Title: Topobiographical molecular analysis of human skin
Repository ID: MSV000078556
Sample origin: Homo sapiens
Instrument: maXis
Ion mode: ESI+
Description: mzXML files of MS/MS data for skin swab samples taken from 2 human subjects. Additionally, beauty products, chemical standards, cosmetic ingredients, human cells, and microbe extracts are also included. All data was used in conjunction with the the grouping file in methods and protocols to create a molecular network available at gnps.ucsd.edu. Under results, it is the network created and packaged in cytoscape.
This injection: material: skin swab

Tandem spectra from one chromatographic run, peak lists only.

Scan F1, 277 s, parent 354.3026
mz[104.060]=4
mz[107.086]=6
mz[109.101]=7
mz[135.117]=4
mz[137.132]=8
mz[143.065]=4
mz[143.091]=4
mz[144.103]=6
mz[149.133]=4
mz[158.990]=4
mz[167.106]=10
mz[168.107]=4
mz[173.054]=4
mz[184.076]=4
mz[192.966]=4
mz[193.156]=16
mz[239.171]=9
mz[253.112]=5
mz[295.191]=100
mz[296.192]=24
mz[317.221]=5
mz[339.270]=4

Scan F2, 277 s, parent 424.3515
mz[111.086]=40
mz[131.997]=47
mz[149.133]=62
mz[183.115]=45
mz[215.022]=42
mz[217.195]=57
mz[235.199]=43
mz[237.091]=43
mz[253.834]=50
mz[255.227]=47
mz[263.198]=60
mz[307.262]=47
mz[334.228]=42
mz[337.252]=42
mz[355.262]=48
mz[363.255]=42
mz[365.231]=100
mz[373.278]=78
mz[403.267]=47
mz[409.269]=95
mz[410.276]=50
mz[422.244]=55

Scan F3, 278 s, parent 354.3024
mz[137.132]=12
mz[145.102]=8
mz[165.160]=13
mz[167.107]=6
mz[192.070]=7
mz[193.121]=7
mz[193.158]=13
mz[206.091]=6
mz[227.090]=6
mz[235.096]=6
mz[239.164]=14
mz[244.984]=6
mz[261.185]=9
mz[291.229]=7
mz[295.191]=100
mz[296.190]=32
mz[297.201]=9
mz[306.113]=6
mz[328.179]=7
mz[334.203]=7
mz[334.996]=7
mz[337.200]=7

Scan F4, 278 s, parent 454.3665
mz[135.115]=27
mz[141.120]=28
mz[145.097]=29
mz[149.087]=27
mz[168.061]=35
mz[183.079]=30
mz[193.124]=37
mz[222.119]=32
mz[227.125]=100
mz[261.113]=30
mz[307.245]=27
mz[329.213]=27
mz[378.657]=32
mz[410.232]=30
mz[414.451]=33
mz[419.281]=28
mz[431.212]=28
mz[436.234]=29
mz[439.237]=47
mz[451.226]=40
mz[451.263]=32
mz[452.268]=30

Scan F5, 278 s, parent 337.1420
mz[119.083]=17
mz[135.078]=25
mz[149.059]=18
mz[149.087]=16
mz[159.036]=18
mz[182.144]=20
mz[185.093]=22
mz[195.137]=17
mz[211.098]=19
mz[224.054]=15
mz[235.176]=15
mz[236.109]=18
mz[245.086]=19
mz[248.043]=15
mz[277.233]=16
mz[281.240]=16
mz[288.211]=18
mz[289.221]=17
mz[294.215]=19
mz[311.209]=17
mz[321.211]=24
mz[335.220]=100

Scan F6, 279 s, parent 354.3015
mz[105.036]=13
mz[121.101]=13
mz[123.116]=13
mz[138.134]=11
mz[141.094]=11
mz[147.105]=12
mz[165.091]=12
mz[165.164]=12
mz[171.116]=12
mz[193.159]=21
mz[193.181]=12
mz[196.147]=13
mz[211.174]=16
mz[233.095]=14
mz[248.165]=14
mz[258.096]=12
mz[259.133]=15
mz[273.219]=13
mz[295.187]=100
mz[296.195]=16
mz[297.196]=12
mz[336.150]=12

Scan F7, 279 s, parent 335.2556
mz[98.984]=46
mz[125.133]=48
mz[139.068]=44
mz[149.058]=78
mz[150.062]=86
mz[155.106]=42
mz[165.097]=50
mz[174.089]=42
mz[182.047]=64
mz[189.157]=44
mz[191.060]=44
mz[193.088]=42
mz[225.147]=44
mz[248.080]=46
mz[298.247]=44
mz[301.142]=46
mz[309.248]=46
mz[316.285]=100
mz[317.204]=72
mz[317.297]=46
mz[319.229]=54
mz[325.282]=46

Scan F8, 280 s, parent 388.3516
mz[110.108]=13
mz[144.099]=12
mz[145.049]=12
mz[146.053]=11
mz[149.096]=12
mz[153.028]=12
mz[159.111]=12
mz[181.085]=14
mz[183.171]=12
mz[184.161]=22
mz[199.099]=15
mz[219.140]=12
mz[227.171]=13
mz[271.093]=13
mz[277.226]=25
mz[283.080]=12
mz[284.195]=15
mz[293.163]=14
mz[297.091]=13
mz[306.134]=15
mz[326.700]=13
mz[386.289]=100

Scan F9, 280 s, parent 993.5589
mz[101.052]=58
mz[129.105]=100
mz[149.094]=56
mz[154.090]=62
mz[175.108]=58
mz[179.110]=58
mz[202.077]=100
mz[239.070]=60
mz[297.163]=67
mz[298.161]=56
mz[360.207]=58
mz[361.126]=64
mz[378.703]=60
mz[380.221]=62
mz[543.226]=58
mz[545.996]=56
mz[563.731]=60
mz[620.299]=67
mz[689.286]=67
mz[846.473]=69
mz[989.500]=82
mz[990.483]=62

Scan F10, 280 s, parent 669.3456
mz[93.072]=71
mz[104.106]=55
mz[105.066]=73
mz[131.080]=53
mz[145.108]=55
mz[169.099]=86
mz[187.076]=51
mz[227.143]=94
mz[237.109]=59
mz[259.117]=61
mz[308.182]=55
mz[323.212]=51
mz[348.721]=51
mz[353.188]=67
mz[365.152]=80
mz[366.229]=57
mz[369.164]=57
mz[453.307]=59
mz[609.252]=86
mz[666.428]=75
mz[667.256]=100
mz[667.370]=53

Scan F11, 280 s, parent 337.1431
mz[125.093]=18
mz[132.098]=21
mz[135.117]=21
mz[147.122]=17
mz[159.116]=17
mz[166.123]=18
mz[189.130]=24
mz[191.059]=18
mz[221.111]=20
mz[239.965]=18
mz[240.144]=20
mz[251.959]=20
mz[257.257]=21
mz[262.089]=25
mz[275.131]=20
mz[278.134]=18
mz[285.174]=18
mz[316.230]=19
mz[316.273]=20
mz[321.923]=20
mz[335.186]=100
mz[335.215]=44

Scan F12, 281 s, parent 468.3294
mz[105.071]=33
mz[128.023]=16
mz[131.084]=22
mz[133.098]=18
mz[163.083]=16
mz[165.089]=21
mz[213.172]=28
mz[215.142]=19
mz[215.180]=18
mz[233.151]=19
mz[261.107]=25
mz[293.225]=16
mz[311.232]=66
mz[329.247]=63
mz[330.249]=25
mz[347.256]=100
mz[348.268]=20
mz[357.192]=17
mz[422.272]=20
mz[451.256]=24
mz[452.275]=21
mz[466.256]=17

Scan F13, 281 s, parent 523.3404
mz[91.055]=24
mz[93.072]=26
mz[110.996]=23
mz[119.085]=24
mz[121.099]=25
mz[133.101]=41
mz[151.079]=25
mz[186.141]=28
mz[211.148]=24
mz[221.129]=24
mz[227.120]=26
mz[227.171]=25
mz[298.268]=29
mz[316.283]=69
mz[335.170]=27
mz[403.259]=24
mz[420.254]=48
mz[505.271]=71
mz[506.259]=100
mz[507.478]=24
mz[521.271]=35
mz[521.354]=30

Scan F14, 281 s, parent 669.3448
mz[127.053]=22
mz[129.073]=24
mz[135.080]=37
mz[141.023]=21
mz[163.073]=23
mz[169.098]=43
mz[198.090]=22
mz[201.157]=21
mz[209.129]=24
mz[281.263]=22
mz[288.289]=34
mz[316.288]=100
mz[343.163]=23
mz[369.167]=34
mz[470.178]=22
mz[482.977]=25
mz[510.559]=24
mz[516.253]=24
mz[609.265]=29
mz[622.937]=24
mz[666.370]=26
mz[667.378]=33

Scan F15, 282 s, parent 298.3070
mz[93.068]=5
mz[107.036]=5
mz[107.075]=6
mz[120.077]=5
mz[127.069]=5
mz[163.155]=5
mz[175.145]=5
mz[181.150]=5
mz[187.147]=7
mz[197.191]=5
mz[203.139]=5
mz[220.110]=5
mz[241.196]=6
mz[248.231]=5
mz[250.254]=29
mz[251.263]=9
mz[257.244]=8
mz[278.246]=15
mz[279.256]=7
mz[280.262]=100
mz[281.268]=16
mz[281.300]=9

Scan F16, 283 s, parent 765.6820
mz[119.083]=3
mz[129.066]=3
mz[250.250]=7
mz[262.252]=3
mz[278.248]=4
mz[280.263]=22
mz[281.265]=3
mz[282.268]=3
mz[298.273]=8
mz[299.276]=3
mz[316.284]=100
mz[317.286]=33
mz[318.290]=6

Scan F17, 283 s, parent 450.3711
mz[107.086]=4
mz[119.085]=3
mz[149.134]=3
mz[155.089]=3
mz[157.097]=3
mz[158.080]=5
mz[159.117]=3
mz[227.133]=4
mz[239.179]=4
mz[289.140]=3
mz[339.272]=7
mz[413.260]=4
mz[414.300]=100
mz[415.302]=35
mz[416.306]=8
mz[432.310]=25
mz[433.315]=4
mz[448.240]=3

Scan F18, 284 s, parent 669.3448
mz[107.087]=58
mz[129.069]=88
mz[156.088]=60
mz[171.122]=58
mz[179.085]=54
mz[186.137]=58
mz[191.106]=58
mz[211.104]=52
mz[288.256]=75
mz[338.102]=54
mz[346.223]=54
mz[365.149]=65
mz[398.724]=54
mz[405.254]=67
mz[417.248]=58
mz[487.295]=56
mz[496.289]=60
mz[500.795]=54
mz[540.353]=100
mz[567.339]=56
mz[659.749]=54
mz[667.311]=96

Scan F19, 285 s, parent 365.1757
mz[99.079]=59
mz[105.068]=59
mz[123.038]=62
mz[124.044]=62
mz[163.106]=68
mz[168.092]=78
mz[175.147]=68
mz[179.103]=73
mz[183.022]=76
mz[207.137]=78
mz[224.125]=59
mz[233.170]=59
mz[239.159]=65
mz[243.096]=59
mz[243.169]=73
mz[283.140]=62
mz[289.173]=62
mz[296.088]=65
mz[298.250]=65
mz[331.236]=68
mz[356.655]=62
mz[363.206]=100

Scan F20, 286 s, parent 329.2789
mz[86.079]=9
mz[95.091]=7
mz[105.034]=40
mz[109.101]=8
mz[123.118]=9
mz[129.066]=23
mz[130.049]=32
mz[139.075]=8
mz[147.078]=25
mz[149.060]=100
mz[153.090]=8
mz[155.109]=8
mz[171.106]=8
mz[180.054]=8
mz[190.126]=8
mz[200.205]=10
mz[261.108]=8
mz[274.232]=8
mz[278.187]=8
mz[311.065]=10
mz[311.237]=10
mz[322.159]=7

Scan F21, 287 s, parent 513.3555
mz[105.068]=17
mz[116.015]=28
mz[119.085]=30
mz[135.117]=14
mz[145.100]=16
mz[147.117]=30
mz[151.107]=16
mz[157.101]=18
mz[162.020]=26
mz[175.147]=16
mz[219.176]=14
mz[271.243]=29
mz[289.251]=20
mz[317.247]=100
mz[318.253]=38
mz[335.257]=33
mz[349.218]=18
mz[410.271]=20
mz[420.254]=18
mz[495.289]=62
mz[496.281]=49
mz[497.287]=15

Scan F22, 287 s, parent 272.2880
mz[99.079]=8
mz[100.074]=20
mz[121.103]=9
mz[130.063]=10
mz[165.159]=9
mz[179.143]=11
mz[183.170]=9
mz[184.156]=10
mz[205.096]=14
mz[207.205]=8
mz[217.164]=9
mz[219.214]=9
mz[224.238]=6
mz[225.240]=9
mz[228.104]=9
mz[236.222]=10
mz[245.142]=12
mz[248.121]=8
mz[253.097]=14
mz[254.245]=100
mz[255.251]=22
mz[257.154]=9

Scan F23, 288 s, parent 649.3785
mz[101.060]=10
mz[111.044]=47
mz[113.059]=12
mz[127.076]=12
mz[137.059]=12
mz[139.077]=7
mz[147.101]=8
mz[155.070]=100
mz[156.069]=15
mz[162.132]=8
mz[173.080]=12
mz[217.105]=24
mz[305.185]=9
mz[337.105]=80
mz[338.104]=22
mz[365.128]=14
mz[381.246]=10
mz[393.272]=8
mz[468.224]=8
mz[494.051]=8
mz[605.283]=23
mz[613.326]=8

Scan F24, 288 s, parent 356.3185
mz[105.032]=5
mz[113.068]=4
mz[125.096]=4
mz[144.100]=5
mz[159.076]=5
mz[163.073]=5
mz[177.162]=4
mz[192.092]=3
mz[195.174]=40
mz[213.184]=8
mz[214.189]=4
mz[297.205]=100
mz[298.211]=24
mz[299.214]=7
mz[326.163]=3
mz[327.161]=3
mz[341.250]=5
mz[342.195]=17
mz[343.206]=3
mz[354.227]=3

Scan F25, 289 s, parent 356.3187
mz[105.033]=19
mz[106.075]=7
mz[111.082]=12
mz[113.035]=7
mz[139.047]=7
mz[144.106]=7
mz[163.075]=18
mz[177.163]=13
mz[195.175]=14
mz[213.185]=13
mz[214.196]=8
mz[217.158]=7
mz[231.195]=7
mz[249.124]=7
mz[297.207]=100
mz[298.210]=32
mz[323.688]=9
mz[337.676]=8
mz[341.241]=10
mz[342.197]=16
mz[343.195]=9
mz[344.291]=8

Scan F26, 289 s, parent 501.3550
mz[99.079]=7
mz[116.017]=12
mz[119.084]=7
mz[127.111]=7
mz[131.085]=7
mz[162.022]=11
mz[189.165]=7
mz[259.241]=9
mz[261.108]=9
mz[287.236]=10
mz[295.210]=6
mz[305.248]=100
mz[306.251]=27
mz[323.258]=24
mz[324.264]=9
mz[337.221]=8
mz[355.233]=10
mz[398.271]=21
mz[408.254]=6
mz[483.286]=56
mz[484.275]=26
mz[485.281]=9

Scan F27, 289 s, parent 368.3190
mz[91.053]=17
mz[99.049]=15
mz[151.072]=15
mz[163.148]=18
mz[165.090]=13
mz[167.106]=17
mz[181.123]=16
mz[183.068]=15
mz[189.160]=35
mz[203.136]=13
mz[275.105]=17
mz[285.137]=15
mz[299.099]=19
mz[300.759]=15
mz[304.879]=15
mz[307.192]=35
mz[309.201]=60
mz[313.092]=13
mz[327.128]=19
mz[328.672]=14
mz[366.138]=100
mz[366.264]=24

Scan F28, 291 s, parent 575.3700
mz[97.104]=15
mz[107.084]=13
mz[227.125]=45
mz[233.076]=15
mz[261.109]=55
mz[262.111]=13
mz[262.137]=15
mz[335.226]=20
mz[337.104]=100
mz[338.111]=30
mz[339.111]=13
mz[365.138]=43
mz[369.189]=20
mz[387.202]=57
mz[397.229]=15
mz[411.236]=16
mz[415.232]=29
mz[519.290]=16
mz[539.284]=38
mz[557.299]=35
mz[558.296]=18
mz[573.287]=14

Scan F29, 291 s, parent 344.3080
mz[105.033]=27
mz[106.035]=5
mz[144.101]=5
mz[163.075]=100
mz[164.080]=18
mz[183.175]=17
mz[223.127]=3
mz[240.231]=3
mz[253.088]=4
mz[285.205]=50
mz[286.210]=12
mz[291.199]=7
mz[307.191]=4
mz[307.220]=3
mz[309.219]=4
mz[311.220]=12
mz[325.200]=3
mz[342.266]=3

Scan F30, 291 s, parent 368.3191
mz[91.061]=18
mz[95.056]=17
mz[95.087]=20
mz[109.103]=17
mz[119.021]=18
mz[129.080]=17
mz[145.114]=18
mz[147.118]=19
mz[156.079]=17
mz[157.081]=17
mz[189.163]=67
mz[190.169]=17
mz[207.173]=36
mz[239.130]=25
mz[243.092]=19
mz[263.172]=19
mz[307.189]=22
mz[309.205]=27
mz[348.157]=20
mz[365.131]=20
mz[366.141]=100
mz[366.268]=31

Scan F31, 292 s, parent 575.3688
mz[99.079]=11
mz[123.084]=10
mz[125.096]=24
mz[227.128]=13
mz[233.079]=18
mz[261.110]=52
mz[277.091]=9
mz[295.227]=14
mz[319.185]=10
mz[337.103]=100
mz[338.110]=15
mz[365.131]=40
mz[365.230]=13
mz[369.188]=11
mz[386.216]=10
mz[387.202]=32
mz[397.227]=11
mz[441.299]=9
mz[539.284]=16
mz[543.315]=10
mz[557.296]=20
mz[573.306]=14

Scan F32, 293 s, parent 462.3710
mz[105.071]=4
mz[119.085]=3
mz[147.117]=100
mz[148.119]=11
mz[207.138]=12
mz[261.110]=3
mz[267.160]=5
mz[327.181]=6
mz[387.203]=34
mz[388.203]=5

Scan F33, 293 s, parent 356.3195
mz[195.174]=17
mz[213.185]=11
mz[297.207]=100
mz[298.210]=15

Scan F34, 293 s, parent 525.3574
mz[105.071]=23
mz[116.018]=46
mz[117.071]=28
mz[129.069]=31
mz[133.101]=21
mz[139.075]=20
mz[141.033]=22
mz[144.011]=19
mz[147.119]=16
mz[155.086]=18
mz[173.129]=16
mz[215.142]=16
mz[283.245]=19
mz[329.247]=76
mz[330.248]=29
mz[379.232]=19
mz[416.244]=19
mz[422.273]=24
mz[423.279]=16
mz[507.290]=100
mz[508.276]=53
mz[509.284]=33

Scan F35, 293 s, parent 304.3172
mz[107.085]=34
mz[115.081]=34
mz[147.118]=40
mz[151.038]=41
mz[189.108]=36
mz[197.173]=34
mz[205.161]=34
mz[227.147]=39
mz[227.208]=36
mz[235.097]=36
mz[237.055]=37
mz[246.870]=43
mz[256.262]=41
mz[261.107]=51
mz[267.197]=54
mz[268.263]=61
mz[280.074]=43
mz[285.040]=36
mz[286.275]=100
mz[287.205]=80
mz[287.276]=46
mz[295.046]=40

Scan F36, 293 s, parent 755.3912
mz[91.053]=59
mz[121.066]=98
mz[124.093]=56
mz[129.069]=72
mz[129.101]=54
mz[131.086]=100
mz[136.081]=61
mz[156.094]=56
mz[165.076]=56
mz[169.100]=72
mz[170.104]=85
mz[173.143]=56
mz[183.111]=56
mz[191.112]=61
mz[195.115]=54
mz[210.141]=80
mz[245.110]=56
mz[254.165]=100
mz[315.189]=85
mz[360.224]=65
mz[599.225]=56
mz[655.131]=56

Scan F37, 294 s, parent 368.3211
mz[106.037]=15
mz[117.072]=16
mz[123.118]=24
mz[139.077]=15
mz[144.081]=15
mz[161.128]=16
mz[165.095]=14
mz[184.154]=14
mz[189.164]=17
mz[207.177]=15
mz[208.139]=15
mz[227.123]=25
mz[232.052]=17
mz[235.981]=15
mz[237.162]=15
mz[291.192]=17
mz[309.209]=28
mz[312.755]=17
mz[313.194]=15
mz[344.934]=15
mz[366.141]=100
mz[366.266]=20

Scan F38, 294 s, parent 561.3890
mz[97.101]=15
mz[171.103]=32
mz[213.112]=35
mz[227.128]=59
mz[231.121]=31
mz[245.139]=22
mz[355.212]=40
mz[357.222]=17
mz[369.229]=23
mz[373.222]=61
mz[374.225]=22
mz[383.210]=24
mz[387.234]=46
mz[388.249]=16
mz[401.216]=57
mz[402.221]=23
mz[415.234]=32
mz[525.306]=65
mz[526.311]=29
mz[543.319]=100
mz[544.319]=54
mz[545.332]=24

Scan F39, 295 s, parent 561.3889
mz[125.096]=21
mz[171.102]=20
mz[213.113]=34
mz[227.129]=54
mz[228.131]=21
mz[245.138]=29
mz[261.112]=19
mz[355.211]=48
mz[369.226]=45
mz[373.222]=92
mz[374.226]=30
mz[383.205]=30
mz[387.238]=71
mz[388.243]=20
mz[401.216]=58
mz[402.220]=36
mz[415.231]=40
mz[525.308]=65
mz[526.307]=20
mz[527.318]=21
mz[543.316]=100
mz[544.316]=64

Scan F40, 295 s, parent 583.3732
mz[91.057]=38
mz[125.097]=65
mz[143.085]=42
mz[156.096]=38
mz[203.108]=40
mz[209.053]=43
mz[224.066]=48
mz[251.127]=43
mz[255.116]=47
mz[267.158]=45
mz[282.168]=38
mz[296.204]=45
mz[322.706]=40
mz[343.156]=53
mz[363.196]=40
mz[467.316]=42
mz[476.198]=40
mz[533.355]=43
mz[545.323]=67
mz[569.302]=60
mz[581.287]=100
mz[581.330]=78

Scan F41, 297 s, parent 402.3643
mz[102.086]=42
mz[109.105]=42
mz[145.050]=74
mz[147.113]=42
mz[149.060]=48
mz[159.161]=52
mz[184.165]=46
mz[189.133]=68
mz[198.210]=46
mz[203.139]=58
mz[205.160]=48
mz[229.072]=44
mz[239.205]=48
mz[267.160]=44
mz[273.160]=48
mz[274.137]=50
mz[296.105]=52
mz[313.131]=50
mz[385.214]=74
mz[388.031]=60
mz[400.247]=44
mz[400.302]=100

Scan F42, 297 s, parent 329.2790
mz[96.088]=7
mz[105.033]=30
mz[129.065]=12
mz[129.918]=6
mz[130.048]=10
mz[130.976]=7
mz[139.077]=7
mz[147.077]=6
mz[149.059]=100
mz[155.087]=8
mz[176.122]=8
mz[180.097]=8
mz[202.111]=6
mz[203.136]=8
mz[224.140]=8
mz[229.105]=7
mz[243.145]=8
mz[265.216]=12
mz[275.204]=9
mz[283.184]=7
mz[293.204]=9
mz[294.277]=15

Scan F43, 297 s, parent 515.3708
mz[116.016]=42
mz[119.088]=16
mz[121.103]=21
mz[135.115]=18
mz[147.115]=21
mz[161.134]=15
mz[162.021]=33
mz[191.179]=16
mz[261.109]=15
mz[273.256]=67
mz[291.266]=36
mz[307.093]=17
mz[319.264]=100
mz[320.266]=36
mz[337.274]=47
mz[369.244]=25
mz[413.300]=15
mz[497.305]=48
mz[498.292]=37
mz[499.281]=25
mz[499.315]=17
mz[513.297]=17

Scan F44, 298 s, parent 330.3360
mz[105.034]=19
mz[121.099]=6
mz[123.113]=9
mz[125.100]=6
mz[137.026]=5
mz[149.060]=63
mz[149.097]=6
mz[150.064]=11
mz[211.204]=8
mz[228.233]=6
mz[236.100]=5
mz[247.199]=5
mz[264.266]=15
mz[265.272]=6
mz[275.227]=5
mz[276.272]=6
mz[278.254]=6
mz[282.286]=5
mz[293.265]=6
mz[294.279]=100
mz[295.282]=30
mz[312.286]=16

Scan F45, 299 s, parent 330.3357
mz[105.032]=34
mz[105.893]=6
mz[108.081]=6
mz[115.010]=7
mz[134.070]=5
mz[149.060]=100
mz[150.061]=14
mz[167.142]=6
mz[169.140]=5
mz[171.103]=5
mz[181.118]=5
mz[211.208]=5
mz[221.123]=5
mz[251.171]=5
mz[264.268]=9
mz[275.135]=5
mz[277.213]=9
mz[293.206]=7
mz[294.278]=76
mz[295.282]=24
mz[312.189]=7
mz[312.298]=15

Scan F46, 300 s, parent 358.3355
mz[103.040]=7
mz[105.033]=44
mz[129.075]=11
mz[130.077]=7
mz[144.100]=10
mz[163.076]=100
mz[163.118]=7
mz[164.077]=15
mz[237.137]=7
mz[240.125]=8
mz[257.717]=7
mz[297.204]=9
mz[299.221]=90
mz[300.225]=13
mz[317.105]=7
mz[326.660]=7
mz[340.288]=7
mz[341.204]=9
mz[342.265]=7
mz[343.213]=7
mz[356.213]=9
mz[356.274]=35

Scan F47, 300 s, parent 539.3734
mz[103.052]=30
mz[105.069]=76
mz[119.084]=31
mz[123.047]=31
mz[131.086]=42
mz[143.083]=40
mz[159.116]=43
mz[173.133]=42
mz[227.160]=37
mz[259.053]=31
mz[261.108]=78
mz[265.112]=34
mz[303.122]=69
mz[304.123]=41
mz[325.262]=31
mz[337.110]=43
mz[343.261]=100
mz[355.140]=31
mz[458.282]=33
mz[521.304]=83
mz[522.288]=92
mz[537.227]=34

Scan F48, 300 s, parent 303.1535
mz[107.084]=88
mz[112.989]=58
mz[124.086]=94
mz[131.085]=73
mz[141.099]=58
mz[149.056]=64
mz[179.146]=70
mz[181.084]=67
mz[187.033]=67
mz[190.044]=82
mz[198.913]=61
mz[219.149]=61
mz[223.064]=82
mz[234.116]=67
mz[249.215]=64
mz[257.124]=76
mz[257.149]=70
mz[261.111]=64
mz[273.087]=91
mz[282.107]=97
mz[283.170]=85
mz[301.214]=100

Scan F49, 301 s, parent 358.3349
mz[95.091]=5
mz[105.034]=49
mz[105.074]=6
mz[106.037]=6
mz[123.118]=8
mz[134.027]=7
mz[144.103]=8
mz[159.161]=6
mz[163.075]=95
mz[164.080]=8
mz[195.174]=6
mz[197.190]=24
mz[203.130]=7
mz[204.191]=6
mz[217.076]=8
mz[219.085]=6
mz[283.085]=7
mz[299.220]=100
mz[300.223]=27
mz[301.223]=8
mz[311.139]=7
mz[356.276]=14

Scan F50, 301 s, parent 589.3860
mz[97.103]=14
mz[107.085]=10
mz[111.082]=15
mz[125.095]=20
mz[139.074]=15
mz[213.114]=19
mz[227.128]=67
mz[228.133]=19
mz[383.206]=69
mz[384.203]=16
mz[397.222]=40
mz[398.228]=13
mz[401.219]=100
mz[402.223]=26
mz[415.233]=37
mz[416.237]=37
mz[535.288]=17
mz[553.303]=54
mz[554.305]=25
mz[555.318]=15
mz[571.311]=84
mz[572.316]=28

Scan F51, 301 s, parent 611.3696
mz[107.056]=58
mz[121.101]=60
mz[123.113]=60
mz[125.097]=100
mz[129.094]=58
mz[131.083]=67
mz[141.122]=58
mz[143.089]=58
mz[153.090]=65
mz[171.108]=58
mz[182.112]=63
mz[197.131]=58
mz[213.112]=93
mz[223.096]=60
mz[227.138]=74
mz[269.163]=77
mz[337.104]=95
mz[367.145]=60
mz[573.036]=60
mz[608.346]=63
mz[609.328]=74
mz[609.370]=84

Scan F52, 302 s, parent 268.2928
mz[91.050]=43
mz[97.067]=33
mz[107.085]=29
mz[109.103]=25
mz[123.118]=26
mz[135.119]=29
mz[152.066]=24
mz[153.051]=31
mz[166.075]=31
mz[169.008]=25
mz[173.130]=25
mz[178.999]=24
mz[202.131]=25
mz[213.108]=30
mz[232.931]=25
mz[235.118]=28
mz[238.255]=100
mz[248.224]=26
mz[250.248]=63
mz[251.201]=66
mz[254.142]=33
mz[262.044]=25

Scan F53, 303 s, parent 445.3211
mz[105.071]=14
mz[109.099]=13
mz[116.017]=12
mz[123.083]=18
mz[123.119]=12
mz[144.103]=13
mz[162.022]=90
mz[164.012]=13
mz[193.195]=27
mz[221.226]=23
mz[231.209]=12
mz[249.221]=92
mz[250.224]=20
mz[299.203]=20
mz[342.247]=21
mz[343.250]=12
mz[352.228]=35
mz[353.234]=12
mz[410.238]=14
mz[411.320]=12
mz[428.247]=100
mz[429.251]=30

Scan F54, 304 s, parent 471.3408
mz[95.085]=25
mz[105.032]=53
mz[119.083]=24
mz[123.114]=29
mz[149.060]=55
mz[149.131]=49
mz[162.022]=59
mz[275.238]=23
mz[277.195]=24
mz[298.147]=24
mz[333.223]=45
mz[334.231]=27
mz[351.235]=28
mz[352.235]=25
mz[361.216]=25
mz[368.264]=23
mz[378.244]=36
mz[408.255]=33
mz[415.233]=29
mz[436.253]=82
mz[437.266]=24
mz[454.260]=100

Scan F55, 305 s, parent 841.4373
mz[117.070]=20
mz[129.067]=17
mz[155.088]=14
mz[170.104]=13
mz[171.115]=15
mz[219.125]=16
mz[221.133]=20
mz[279.172]=32
mz[315.210]=11
mz[319.158]=11
mz[339.201]=13
mz[370.296]=100
mz[371.301]=23
mz[372.291]=11
mz[421.195]=12
mz[422.200]=12
mz[460.268]=15
mz[481.217]=11
mz[482.222]=14
mz[601.260]=14
mz[839.400]=12
mz[839.512]=13

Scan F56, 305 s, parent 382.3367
mz[95.085]=4
mz[109.103]=4
mz[123.117]=4
mz[144.100]=5
mz[147.116]=3
mz[193.196]=6
mz[203.178]=5
mz[221.189]=14
mz[323.222]=100
mz[324.224]=20
mz[325.227]=4
mz[367.301]=3

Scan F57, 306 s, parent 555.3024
mz[117.070]=46
mz[119.079]=84
mz[125.109]=45
mz[129.071]=55
mz[131.085]=64
mz[145.099]=100
mz[175.137]=46
mz[181.118]=45
mz[227.126]=64
mz[229.189]=45
mz[235.166]=48
mz[245.137]=66
mz[293.211]=80
mz[338.122]=48
mz[367.247]=71
mz[397.225]=82
mz[475.237]=77
mz[495.215]=50
mz[498.187]=50
mz[521.352]=66
mz[539.302]=52
mz[552.308]=59

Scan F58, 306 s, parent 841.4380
mz[117.070]=88
mz[119.087]=45
mz[129.068]=64
mz[133.101]=54
mz[147.110]=43
mz[155.081]=63
mz[158.099]=51
mz[179.095]=45
mz[193.099]=82
mz[219.138]=61
mz[221.134]=78
mz[279.174]=58
mz[370.295]=100
mz[371.299]=58
mz[400.225]=52
mz[421.199]=55
mz[481.220]=48
mz[541.240]=46
mz[581.285]=61
mz[782.332]=45
mz[791.479]=46
mz[839.326]=69

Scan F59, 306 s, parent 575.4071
mz[97.100]=12
mz[107.087]=13
mz[143.108]=12
mz[171.100]=11
mz[227.128]=84
mz[245.140]=41
mz[261.105]=18
mz[337.106]=37
mz[365.135]=22
mz[369.226]=59
mz[370.229]=19
mz[387.239]=100
mz[388.242]=39
mz[397.220]=15
mz[399.233]=11
mz[415.234]=66
mz[416.234]=19
mz[537.346]=11
mz[539.325]=36
mz[540.328]=16
mz[557.332]=86
mz[558.336]=28

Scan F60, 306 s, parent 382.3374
mz[95.087]=3
mz[109.104]=3
mz[123.114]=3
mz[144.101]=5
mz[163.147]=3
mz[193.196]=7
mz[203.178]=7
mz[221.190]=15
mz[239.199]=9
mz[323.222]=100
mz[324.223]=33
mz[325.225]=5
mz[380.309]=3

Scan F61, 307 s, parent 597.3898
mz[97.102]=33
mz[119.083]=42
mz[125.095]=33
mz[133.096]=33
mz[137.101]=33
mz[142.085]=34
mz[153.089]=75
mz[153.110]=33
mz[205.047]=33
mz[227.129]=61
mz[248.105]=33
mz[259.174]=34
mz[262.118]=36
mz[293.163]=39
mz[348.113]=34
mz[351.231]=34
mz[387.255]=37
mz[429.167]=36
mz[453.278]=37
mz[475.231]=36
mz[548.307]=42
mz[595.340]=100

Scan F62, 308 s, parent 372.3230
mz[268.263]=4
mz[311.222]=11
mz[312.223]=4
mz[370.295]=100

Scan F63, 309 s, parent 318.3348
mz[105.031]=9
mz[106.045]=5
mz[150.062]=13
mz[151.065]=4
mz[183.109]=4
mz[189.105]=5
mz[209.064]=4
mz[214.227]=5
mz[222.088]=5
mz[259.223]=5
mz[261.793]=5
mz[262.216]=5
mz[263.236]=5
mz[265.094]=4
mz[274.104]=4
mz[282.279]=19
mz[296.790]=6
mz[300.293]=20
mz[301.290]=11
mz[315.090]=6
mz[316.157]=5
mz[316.322]=100
